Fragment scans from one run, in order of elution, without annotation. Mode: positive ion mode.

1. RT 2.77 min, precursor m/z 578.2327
(578.2330, 1.000)
(550.2382, 0.317)
(312.1056, 0.138)
(330.1156, 0.096)
(407.1791, 0.059)
(261.1216, 0.045)
(453.1453, 0.038)
(384.8048, 0.033)
(294.0945, 0.033)
(238.0706, 0.032)
(205.0935, 0.029)

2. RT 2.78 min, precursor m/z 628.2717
(293.1497, 1.000)
(168.1020, 0.292)
(237.1603, 0.127)
(265.1548, 0.065)
(126.0548, 0.061)
(84.0810, 0.046)
(457.2194, 0.038)
(503.2236, 0.026)
(247.1433, 0.025)
(582.2635, 0.021)
(169.1096, 0.017)
(610.2646, 0.015)
(628.2759, 0.015)
(154.0869, 0.015)

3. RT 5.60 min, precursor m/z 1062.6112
(1062.6147, 1.000)
(409.2252, 0.199)
(338.1886, 0.196)
(91.9063, 0.101)
(481.2114, 0.101)
(360.2169, 0.099)
(499.2216, 0.073)
(376.4332, 0.067)
(91.9008, 0.067)
(277.1828, 0.056)
(139.8697, 0.051)

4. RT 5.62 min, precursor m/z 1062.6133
(1062.6127, 1.000)
(409.2243, 0.220)
(338.1874, 0.146)
(746.4485, 0.105)
(499.2212, 0.088)
(91.9053, 0.080)
(383.2093, 0.064)
(612.3046, 0.061)
(368.1808, 0.057)
(391.2699, 0.053)
(631.0551, 0.041)
(675.4088, 0.041)
(357.3972, 0.041)
(422.2058, 0.039)

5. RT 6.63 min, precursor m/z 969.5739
(901.5853, 1.000)
(659.3655, 0.177)
(645.3463, 0.164)
(85.0285, 0.099)
(405.1389, 0.061)
(468.9207, 0.050)
(953.3935, 0.049)
(233.2600, 0.039)
(127.0387, 0.039)
(184.8703, 0.037)

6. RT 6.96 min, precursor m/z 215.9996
(87.9771, 1.000)
(173.9888, 0.625)
(175.0338, 0.047)
(121.1012, 0.040)
(123.0804, 0.038)
(101.0600, 0.034)
(159.1912, 0.031)
(156.1389, 0.030)
(80.9306, 0.025)

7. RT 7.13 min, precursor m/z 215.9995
(87.9772, 1.000)
(173.9888, 0.573)
(175.0347, 0.041)
(123.0805, 0.041)

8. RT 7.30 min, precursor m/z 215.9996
(87.9772, 1.000)
(173.9888, 0.644)
(175.0348, 0.037)
(123.0804, 0.026)

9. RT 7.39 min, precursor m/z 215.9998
(87.9772, 1.000)
(173.9890, 0.706)
(123.0807, 0.034)
(111.1172, 0.031)
(121.1011, 0.029)
(204.1141, 0.023)
(110.0571, 0.023)
(85.0451, 0.020)

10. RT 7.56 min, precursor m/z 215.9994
(87.9771, 1.000)
(173.9889, 0.559)
(123.0806, 0.039)
(175.0348, 0.036)
(111.1172, 0.023)
(209.8001, 0.021)

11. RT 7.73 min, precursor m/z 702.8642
(226.9518, 1.000)
(158.9646, 0.402)
(90.9768, 0.351)
(362.9258, 0.243)
(195.0041, 0.074)
(430.9129, 0.062)
(294.9406, 0.052)
(192.1669, 0.038)
(461.8383, 0.035)
(450.2973, 0.033)
(596.9997, 0.033)
(202.9822, 0.032)
(81.9616, 0.030)

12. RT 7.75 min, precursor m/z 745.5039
(195.0030, 1.000)
(745.4981, 0.134)
(551.5056, 0.133)
(528.3621, 0.066)
(366.8569, 0.059)
(124.1527, 0.046)
(80.0314, 0.044)

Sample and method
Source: Bacillus subtilis
MS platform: Q Exactive
Study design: Bacillus subtilis variants recovered before (pre-ST) and after (post-ST) coculture with the soil fungus Setophoma terrestris were profiled by LC-MS/MS. The study asks how the metabolome changed, notably lipopeptides, and what drives the gain of antifungal activity. Many runs here (Bsub4_N) are bioactivity-guided fractions.
Dataset: Bacillus-Fungus interaction IV
Repository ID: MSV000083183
